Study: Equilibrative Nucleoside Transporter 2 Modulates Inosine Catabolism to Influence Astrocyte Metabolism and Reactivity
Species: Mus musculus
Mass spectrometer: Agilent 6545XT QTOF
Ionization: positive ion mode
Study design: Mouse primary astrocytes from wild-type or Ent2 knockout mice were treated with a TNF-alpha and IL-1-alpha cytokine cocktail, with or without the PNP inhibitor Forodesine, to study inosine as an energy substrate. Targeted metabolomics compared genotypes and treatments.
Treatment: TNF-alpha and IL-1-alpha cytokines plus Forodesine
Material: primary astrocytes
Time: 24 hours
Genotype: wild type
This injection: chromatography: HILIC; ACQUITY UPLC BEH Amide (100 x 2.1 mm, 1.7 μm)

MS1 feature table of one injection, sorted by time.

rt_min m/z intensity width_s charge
3.35 866.706 6.9e2 5 -
3.35 932.665 5.7e2 4 -
3.35 933.665 5.4e2 3 -
3.35 237.918 5.2e2 26 -
3.35 834.688 5.2e2 3 1
3.35 140.937 4.9e2 11 -
3.35 1198.571 4.6e2 3 -
3.35 981.654 4.5e2 3 -
3.36 964.681 1.1e3 5 -
3.36 431.873 7.0e2 22 -
3.36 912.698 6.6e2 5 1
3.36 883.677 5.3e2 3 1
3.36 814.721 4.7e2 4 1
3.36 434.866 4.0e2 15 -
3.36 1129.617 3.4e2 2 -
3.36 1030.643 3.4e2 2 -
3.36 913.196 3.4e2 3 2
3.36 1128.624 2.7e2 2 -
3.36 1079.631 2.7e2 2 -
3.37 1258.610 3.9e2 5 -
3.38 923.753 6.4e2 21 -
3.38 1254.617 5.4e2 10 -
3.38 1010.676 4.3e2 6 1
3.38 1354.591 2.7e2 4 -
3.39 238.913 7.6e2 23 -
3.39 924.749 1.1e3 21 -
3.39 1256.614 7.1e2 7 -
3.39 1452.568 3.7e2 4 -
3.39 1186.662 2.5e2 3 -
3.40 1138.670 3.0e2 6 -
3.41 826.773 1.1e3 19 -
3.41 1108.652 3.3e2 4 -
3.44 728.796 1.0e3 17 -
3.44 1117.705 7.1e2 20 -
3.44 1120.702 5.0e2 22 -
3.44 1218.678 3.6e2 18 -
3.45 1216.680 8.6e2 21 -
3.45 1187.660 2.9e2 3 -
3.46 1022.726 7.2e2 23 -
3.46 825.776 5.9e2 21 -
3.48 632.818 3.3e2 9 -
3.48 1119.704 5.2e2 21 -
3.50 1214.681 6.9e2 21 -
3.51 1217.681 3.4e2 18 -
3.52 1314.655 3.7e2 16 -
3.55 1215.681 4.2e2 20 -
3.56 1167.691 3.8e2 19 1
3.57 1412.632 3.9e2 18 -
3.57 632.818 2.6e2 4 -
3.66 1166.692 4.0e2 17 -
3.74 1200.706 2.7e2 4 -
3.76 904.778 1.2e3 5 -
3.76 1004.753 6.8e2 4 -
3.76 1102.730 4.4e2 4 -
3.76 516.869 3.2e2 3 -
3.77 1002.755 8.2e2 5 -
3.77 906.777 7.2e2 5 -
3.77 1100.731 4.5e2 4 -
3.77 614.845 4.0e2 4 -
3.78 808.800 9.4e2 5 -
3.78 710.824 8.4e2 5 -
3.78 790.828 1.2e3 3 -
3.78 416.894 9.0e2 5 -
3.78 792.827 8.8e2 2 -
3.78 986.781 7.6e2 3 -
3.78 988.779 4.7e2 3 -
3.79 498.897 1.3e3 1 -
3.79 220.941 1.3e3 2 -
3.79 694.850 6.3e2 2 -
3.80 160.900 9.3e2 2 -
3.82 1120.971 7.2e2 4 -
3.82 1202.974 5.1e2 3 -
3.83 981.993 3.7e2 3 -
3.83 974.008 4.4e2 2 -
3.83 1015.009 2.7e2 2 -
3.84 1171.026 9.0e2 3 -
3.84 933.005 4.6e2 2 -
3.84 966.019 4.3e2 2 -
3.84 892.004 3.4e2 2 -
3.85 1030.982 3.9e2 2 -
3.85 1253.029 3.2e2 2 -
3.86 948.980 1.2e3 3 -
3.86 1104.998 1.0e3 4 1
3.86 1187.000 9.3e2 4 -
3.86 1194.986 3.2e2 2 -
3.87 882.951 1.1e3 2 -
3.87 866.978 1.1e3 2 -
3.87 964.954 9.5e2 2 -
3.87 1038.968 8.8e2 2 -
3.87 1046.955 4.3e2 3 -
3.88 890.939 1.3e3 2 -
3.88 816.922 1.2e3 2 -
3.88 898.925 9.7e2 2 -
3.88 980.928 8.5e2 2 -
3.88 204.967 6.7e2 4 -
3.88 374.961 6.2e2 2 -
3.88 712.959 4.6e2 2 -
3.88 734.920 1.4e3 3 -
3.88 750.893 9.9e2 3 -
3.88 824.910 8.9e2 2 -
3.88 906.913 8.6e2 2 -
3.88 758.880 8.1e2 3 -
3.88 390.935 7.9e2 3 -
3.88 914.899 6.9e2 2 -
3.88 832.896 6.7e2 2 -
3.88 922.886 6.2e2 2 -
3.88 840.882 6.1e2 2 -
3.88 938.859 5.8e2 2 -
3.88 848.869 5.2e2 2 -
3.88 930.871 5.2e2 2 -
3.88 384.947 3.8e2 2 -
3.89 496.898 1.2e3 3 -
3.89 398.922 1.1e3 4 -
3.89 742.906 1.1e3 3 -
3.89 578.901 1.1e3 3 -
3.89 668.891 9.6e2 3 -
3.89 660.904 9.1e2 3 -
3.89 676.877 7.4e2 3 -
3.89 766.868 7.0e2 2 -
3.89 774.854 6.4e2 3 -
3.89 684.864 6.2e2 2 -
3.89 242.961 4.8e2 3 -
3.89 84.964 4.6e2 5 -
3.89 856.856 4.6e2 2 -
3.89 310.932 4.1e2 2 -
3.89 512.931 3.3e2 2 -
3.90 332.894 1.3e3 4 -
3.90 586.888 1.2e3 3 -
3.90 146.926 9.5e2 7 -
3.90 594.875 7.9e2 3 -
3.90 318.917 6.9e2 4 -
3.90 406.909 6.3e2 4 -
3.90 610.850 6.1e2 3 -
3.90 430.870 6.0e2 4 -
3.90 782.841 4.6e2 2 -
3.90 482.923 4.4e2 3 -
3.90 790.828 4.4e2 2 -
3.90 700.839 3.9e2 3 -
3.91 234.917 1.3e3 4 -
3.91 504.886 1.0e3 4 -
3.91 414.896 9.7e2 3 -
3.91 512.873 7.9e2 3 -
3.91 446.901 6.0e2 3 -
3.91 692.852 5.9e2 2 -
3.91 266.922 5.7e2 4 -
3.91 528.904 5.7e2 3 -
3.91 462.875 5.1e2 4 -
3.91 430.927 4.6e2 2 -
3.91 626.823 4.6e2 2 -
3.91 716.812 3.0e2 2 -
3.91 236.914 3.0e2 2 -
3.92 602.862 7.6e2 4 -
3.92 326.905 7.2e2 4 -
3.92 282.896 7.2e2 5 -
3.92 528.846 7.1e2 4 -
3.92 520.859 5.5e2 4 -
3.92 708.826 4.9e2 3 -
3.92 422.884 4.3e2 2 -
3.92 618.837 3.9e2 3 -
3.92 544.878 3.9e2 3 -
3.92 388.860 3.5e2 3 -
3.92 274.909 3.4e2 3 -
3.92 364.898 3.2e2 3 -
3.92 560.852 3.2e2 3 -
3.93 348.868 1.1e3 5 -
3.93 342.878 4.2e2 3 -
3.93 486.836 3.6e2 4 -
3.93 296.065 1.4e3 3 -
3.93 422.104 7.3e2 3 -
3.93 446.845 6.2e2 4 -
3.93 306.857 6.2e2 9 -
3.93 250.891 4.7e2 7 -
3.93 375.097 4.5e2 2 -
3.93 544.820 4.3e2 4 -
3.93 356.854 4.0e2 4 -
3.93 298.870 3.8e2 4 -
3.93 478.848 3.5e2 3 -
3.94 364.841 1.1e3 6 -
3.94 96.928 6.2e2 9 -
3.94 462.818 4.6e2 3 -
3.95 191.040 8.7e2 4 -
3.95 404.833 4.6e2 5 -
3.95 502.810 4.0e2 3 -
3.95 465.333 2.8e2 2 -
3.96 420.807 3.3e2 4 -
3.97 380.815 6.1e2 8 -
3.98 266.865 9.6e2 10 -
3.98 388.802 5.8e2 11 -
3.98 396.789 2.7e2 3 -
4.00 227.186 5.4e2 9 -
4.00 444.768 3.3e2 8 -
4.02 282.839 1.1e3 12 -
4.02 322.831 9.6e2 11 -
4.02 58.065 3.8e2 3 -
4.03 244.969 4.3e2 6 -
4.03 340.804 3.1e2 5 -
4.03 130.050 9.9e2 5 -
4.03 460.742 3.7e2 10 -
4.04 404.776 9.0e2 11 -
4.04 420.750 7.6e2 29 -
